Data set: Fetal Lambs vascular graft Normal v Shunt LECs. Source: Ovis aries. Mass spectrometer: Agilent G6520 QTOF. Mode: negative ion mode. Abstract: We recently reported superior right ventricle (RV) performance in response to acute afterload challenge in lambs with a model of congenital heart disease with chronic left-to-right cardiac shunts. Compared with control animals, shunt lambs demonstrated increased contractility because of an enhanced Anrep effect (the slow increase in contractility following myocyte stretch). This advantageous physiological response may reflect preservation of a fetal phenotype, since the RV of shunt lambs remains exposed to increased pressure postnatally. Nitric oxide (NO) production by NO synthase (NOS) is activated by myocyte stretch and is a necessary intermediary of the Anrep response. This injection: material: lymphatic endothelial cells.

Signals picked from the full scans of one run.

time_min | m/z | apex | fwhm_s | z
1.25 | 414.831 | 8.4e2 | 23 | -
1.26 | 241.215 | 1.3e3 | 11 | -
1.26 | 280.983 | 1.1e3 | 9 | -
1.26 | 468.896 | 9.5e2 | 34 | -
1.26 | 460.914 | 8.3e2 | 13 | -
1.28 | 412.844 | 1.3e3 | 28 | -
1.28 | 168.835 | 8.2e2 | 72 | -
1.30 | 181.000 | 1.1e3 | 21 | -
1.30 | 188.937 | 1.1e3 | 10 | -
1.30 | 301.215 | 8.7e2 | 47 | -
1.31 | 243.970 | 1.4e3 | 11 | -
1.31 | 277.209 | 1.3e3 | 8 | -
1.31 | 292.892 | 1.1e3 | 31 | -
1.35 | 218.926 | 1.4e3 | 14 | -
1.35 | 172.829 | 8.4e2 | 31 | -
1.36 | 121.033 | 1.5e3 | 31 | -
1.36 | 444.933 | 9.4e2 | 10 | -
1.38 | 199.170 | 1.7e3 | 82 | -
1.38 | 448.893 | 8.9e2 | 21 | -
1.38 | 422.858 | 8.8e2 | 10 | -
1.40 | 247.056 | 1.5e3 | 44 | -
1.40 | 434.890 | 1.1e3 | 12 | -
1.40 | 396.218 | 9.7e2 | 59 | -
1.40 | 189.004 | 8.8e2 | 33 | -
1.41 | 194.884 | 1.6e3 | 28 | -
1.41 | 293.189 | 1.1e3 | 16 | -
1.41 | 158.921 | 1.1e3 | 21 | -
1.41 | 297.151 | 9.5e2 | 14 | -
1.41 | 161.005 | 8.7e2 | 16 | -
1.43 | 165.002 | 1.2e3 | 5 | -
1.43 | 249.978 | 1.1e3 | 12 | -
1.43 | 184.963 | 8.9e2 | 7 | -
1.45 | 256.900 | 1.2e3 | 22 | -
1.45 | 412.852 | 1.2e3 | 10 | -
1.45 | 295.227 | 1.1e3 | 29 | -
1.45 | 440.855 | 1.0e3 | 21 | -
1.45 | 484.936 | 9.0e2 | 19 | -
1.46 | 297.243 | 1.1e3 | 55 | -
1.48 | 277.204 | 1.4e3 | 11 | -
1.48 | 286.976 | 1.1e3 | 36 | -
1.50 | 436.870 | 1.5e3 | 18 | -
1.50 | 235.180 | 1.1e3 | 30 | -
1.50 | 365.011 | 8.6e2 | 6 | -
1.51 | 284.267 | 1.7e3 | 28 | -
1.51 | 177.043 | 1.3e3 | 8 | -
1.51 | 297.153 | 1.1e3 | 7 | -
1.51 | 230.984 | 1.1e3 | 4 | -
1.55 | 243.968 | 1.5e3 | 18 | -
1.55 | 196.878 | 1.3e3 | 11 | -
1.55 | 544.963 | 1.0e3 | 58 | -
1.55 | 188.939 | 9.0e2 | 18 | -
1.56 | 319.231 | 1.5e3 | 18 | -
1.56 | 323.008 | 1.2e3 | 26 | -
1.56 | 432.902 | 9.4e2 | 42 | -
1.56 | 402.977 | 9.2e2 | 37 | -
1.56 | 236.005 | 8.5e2 | 12 | -
1.58 | 241.218 | 1.5e3 | 8 | -
1.58 | 196.875 | 1.5e3 | 19 | -
1.58 | 422.849 | 1.1e3 | 11 | -
1.58 | 470.897 | 9.8e2 | 13 | -
1.58 | 220.926 | 9.0e2 | 16 | -
1.58 | 269.247 | 8.6e2 | 34 | -
1.60 | 438.852 | 1.4e3 | 10 | -
1.60 | 249.974 | 1.2e3 | 30 | -
1.60 | 227.950 | 9.9e2 | 30 | -
1.60 | 210.928 | 8.9e2 | 9 | -
1.60 | 119.134 | 8.7e2 | 35 | -
1.60 | 1006.024 | 8.3e2 | 13 | -
1.61 | 280.236 | 1.5e3 | 85 | -
1.61 | 429.246 | 9.4e2 | 22 | -
1.61 | 440.861 | 8.8e2 | 7 | -
1.61 | 253.215 | 8.6e2 | 27 | -
1.63 | 223.025 | 1.6e3 | 17 | -
1.63 | 342.960 | 1.0e3 | 14 | -
1.63 | 143.019 | 8.9e2 | 20 | -
1.63 | 301.995 | 8.9e2 | 25 | -
1.63 | 188.006 | 8.5e2 | 25 | -
1.65 | 285.103 | 1.4e3 | 13 | -
1.65 | 994.032 | 1.3e3 | 15 | -
1.65 | 249.150 | 1.0e3 | 15 | -
1.65 | 727.989 | 8.7e2 | 21 | -
1.65 | 165.038 | 8.3e2 | 8 | -
1.66 | 339.200 | 1.3e3 | 33 | -
1.66 | 484.944 | 1.2e3 | 15 | -
1.66 | 440.854 | 1.1e3 | 6 | -
1.66 | 585.341 | 1.1e3 | 10 | -
1.66 | 420.875 | 1.1e3 | 35 | -
1.66 | 170.833 | 1.1e3 | 86 | -
1.66 | 460.905 | 9.1e2 | 7 | -
1.66 | 262.933 | 8.6e2 | 10 | -
1.66 | 414.828 | 8.4e2 | 8 | -
1.68 | 412.846 | 1.3e3 | 11 | -
1.68 | 406.866 | 1.3e3 | 58 | -
1.68 | 165.002 | 1.2e3 | 10 | -
1.68 | 1032.982 | 1.1e3 | 70 | -
1.68 | 235.177 | 1.0e3 | 9 | -
1.68 | 250.019 | 9.4e2 | 22 | -
1.68 | 288.969 | 9.1e2 | 10 | -
1.68 | 297.240 | 8.9e2 | 7 | -
1.68 | 448.887 | 8.5e2 | 18 | -
1.70 | 311.168 | 1.7e3 | 9 | -
1.70 | 969.000 | 1.5e3 | 42 | -
1.70 | 445.192 | 1.3e3 | 18 | -
1.70 | 1016.988 | 1.3e3 | 84 | -
1.70 | 280.981 | 1.2e3 | 11 | -
1.70 | 458.923 | 9.2e2 | 4 | -
1.70 | 418.887 | 9.1e2 | 34 | -
1.70 | 1036.069 | 9.1e2 | 60 | -
1.71 | 241.215 | 1.1e3 | 10 | -
1.71 | 158.918 | 1.0e3 | 21 | -
1.71 | 186.967 | 1.0e3 | 8 | -
1.71 | 444.931 | 9.4e2 | 5 | -
1.71 | 181.000 | 8.8e2 | 5 | -
1.71 | 230.982 | 8.7e2 | 19 | -
1.73 | 408.860 | 1.8e3 | 25 | -
1.73 | 278.944 | 1.6e3 | 72 | -
1.73 | 277.204 | 1.3e3 | 6 | -
1.73 | 295.231 | 1.2e3 | 30 | -
1.73 | 184.961 | 9.4e2 | 18 | -
1.75 | 254.902 | 1.7e3 | 24 | -
1.75 | 424.843 | 1.2e3 | 25 | -
1.75 | 252.903 | 1.1e3 | 38 | -
1.75 | 256.899 | 9.8e2 | 21 | -
1.75 | 185.150 | 8.3e2 | 6 | -
1.78 | 422.842 | 1.2e3 | 8 | -
1.80 | 208.070 | 1.4e3 | 30 | -
1.80 | 177.039 | 1.3e3 | 9 | -
1.81 | 227.199 | 9.6e2 | 12 | -
1.83 | 247.051 | 1.6e3 | 14 | -
1.83 | 285.098 | 1.0e3 | 6 | -
1.83 | 178.865 | 8.4e2 | 16 | -
1.85 | 253.022 | 1.2e3 | 10 | -
1.85 | 176.991 | 1.1e3 | 8 | -
1.85 | 134.985 | 8.3e2 | 6 | -
1.86 | 263.037 | 1.2e3 | 7 | -
1.86 | 262.930 | 9.7e2 | 14 | -
1.88 | 116.962 | 1.6e3 | 56 | -
1.88 | 412.816 | 1.2e3 | 9 | -
1.88 | 61.989 | 1.0e3 | 13 | -
1.88 | 194.903 | 9.7e2 | 8 | -
1.90 | 138.869 | 1.4e3 | 13 | -
1.90 | 398.811 | 1.0e3 | 7 | -
1.90 | 165.016 | 9.5e2 | 8 | -
1.90 | 292.890 | 8.9e2 | 10 | -
1.93 | 400.798 | 1.3e3 | 12 | -
1.93 | 173.959 | 8.7e2 | 21 | -
1.95 | 136.872 | 1.6e3 | 15 | -
1.95 | 766.013 | 1.2e3 | 13 | -
1.96 | 626.547 | 1.5e3 | 8 | -
1.96 | 598.516 | 1.3e3 | 5 | -
1.96 | 571.496 | 1.0e3 | 9 | -
1.98 | 627.553 | 1.4e3 | 6 | -
2.00 | 581.366 | 1.6e3 | 10 | -
2.00 | 418.328 | 1.6e3 | 14 | -
2.00 | 116.965 | 1.5e3 | 6 | -
2.00 | 416.267 | 1.2e3 | 25 | -
2.01 | 186.978 | 1.4e3 | 6 | -
2.03 | 412.343 | 1.3e3 | 12 | -
2.03 | 637.584 | 1.1e3 | 7 | -
2.03 | 1175.775 | 1.0e3 | 10 | -
2.05 | 389.292 | 1.6e3 | 7 | -
2.05 | 403.308 | 1.4e3 | 8 | -
2.05 | 313.082 | 1.0e3 | 20 | -
2.06 | 350.313 | 1.0e3 | 16 | -
2.08 | 239.060 | 1.8e3 | 14 | -
2.08 | 367.344 | 1.4e3 | 16 | -
2.08 | 339.338 | 8.6e2 | 14 | -
2.10 | 297.050 | 1.1e3 | 20 | -
2.10 | 352.322 | 8.4e2 | 14 | -
2.13 | 706.994 | 1.7e3 | 142 | -
2.13 | 1040.037 | 1.4e3 | 11 | -
2.13 | 394.842 | 1.2e3 | 16 | -
2.13 | 158.127 | 1.2e3 | 22 | -
2.13 | 348.325 | 1.2e3 | 16 | -
2.13 | 827.987 | 1.1e3 | 42 | -
2.13 | 780.026 | 9.4e2 | 18 | -
2.13 | 307.193 | 8.4e2 | 9 | -
2.15 | 271.009 | 1.7e3 | 10 | -
2.15 | 186.972 | 1.5e3 | 5 | -
2.15 | 396.843 | 1.4e3 | 11 | -
2.15 | 398.840 | 1.2e3 | 9 | -
2.15 | 207.137 | 1.1e3 | 19 | -
2.15 | 206.162 | 1.1e3 | 15 | -
2.15 | 136.871 | 1.0e3 | 8 | -
2.15 | 134.875 | 9.2e2 | 16 | -
2.16 | 129.054 | 9.0e2 | 14 | -
2.18 | 390.812 | 1.8e3 | 15 | -
2.18 | 90.986 | 1.7e3 | 20 | -
2.18 | 418.885 | 1.1e3 | 7 | -
2.18 | 386.340 | 1.0e3 | 18 | -
2.20 | 219.175 | 1.4e3 | 23 | -
2.20 | 396.220 | 9.2e2 | 15 | -
2.20 | 148.077 | 8.2e2 | 16 | -
2.21 | 310.309 | 1.8e3 | 15 | -
2.21 | 350.851 | 1.6e3 | 10 | -
2.21 | 321.210 | 1.0e3 | 7 | -
2.21 | 124.013 | 9.1e2 | 21 | -
2.23 | 998.019 | 1.1e3 | 15 | -
2.23 | 514.966 | 8.7e2 | 15 | -
2.25 | 412.849 | 1.5e3 | 7 | -
